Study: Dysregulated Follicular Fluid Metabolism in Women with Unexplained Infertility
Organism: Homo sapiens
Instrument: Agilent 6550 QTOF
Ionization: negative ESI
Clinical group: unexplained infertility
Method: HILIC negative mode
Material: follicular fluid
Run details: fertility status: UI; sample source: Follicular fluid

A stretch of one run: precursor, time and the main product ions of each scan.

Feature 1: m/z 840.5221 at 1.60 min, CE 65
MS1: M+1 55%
less abundant [5-30%]: 224.066, 256.232, 279.227, 281.242, 327.227, 329.242. abundant [>30%]: 168.039, 255.229, 283.258, 303.228.

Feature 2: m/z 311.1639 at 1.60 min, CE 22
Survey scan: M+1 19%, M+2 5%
low abundance [<5%]: 109.035. less abundant [5-30%]: 184.011. abundant [>30%]: 183.009, 311.164.

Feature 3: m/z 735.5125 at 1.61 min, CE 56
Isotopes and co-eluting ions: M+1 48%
abundant [>30%]: 168.040.

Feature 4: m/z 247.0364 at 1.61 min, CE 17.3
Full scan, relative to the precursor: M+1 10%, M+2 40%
abundant [>30%]: 107.046, 126.967, 137.999, 176.041, 178.991, 181.103, 191.009, 206.986, 214.853, 228.975.

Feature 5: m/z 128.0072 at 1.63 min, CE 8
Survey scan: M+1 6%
abundant [>30%]: 128.009.

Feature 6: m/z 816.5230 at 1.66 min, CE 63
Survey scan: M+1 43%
less abundant [5-30%]: 224.065, 256.232, 281.247, 283.259, 304.233, 305.243. abundant [>30%]: 168.039, 255.228, 279.229, 303.227.

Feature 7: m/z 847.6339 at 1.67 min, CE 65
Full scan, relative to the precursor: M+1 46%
less abundant [5-30%]: 169.042. abundant [>30%]: 168.040.

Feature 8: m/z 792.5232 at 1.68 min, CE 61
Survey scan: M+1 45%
low abundance [<5%]: 282.247. less abundant [5-30%]: 224.066, 256.232, 280.232. abundant [>30%]: 168.040, 255.228, 279.229, 281.244.

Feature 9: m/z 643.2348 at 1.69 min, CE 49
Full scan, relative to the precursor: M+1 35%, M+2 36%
abundant [>30%]: 198.993, 242.985, 244.984, 261.213, 278.980, 378.984, 380.966, 426.970, 473.967, 501.956.

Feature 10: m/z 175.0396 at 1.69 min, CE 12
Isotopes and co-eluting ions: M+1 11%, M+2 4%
low abundance [<5%]: 108.015, 117.998, 128.992, 135.029. less abundant [5-30%]: 101.002, 102.004, 102.982, 119.013, 121.036. abundant [>30%]: 175.039.

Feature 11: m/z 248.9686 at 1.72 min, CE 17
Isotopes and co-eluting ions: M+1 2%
low abundance [<5%]: 132.985, 144.989, 146.984. abundant [>30%]: 248.968.

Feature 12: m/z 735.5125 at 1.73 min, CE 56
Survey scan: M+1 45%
abundant [>30%]: 168.040.
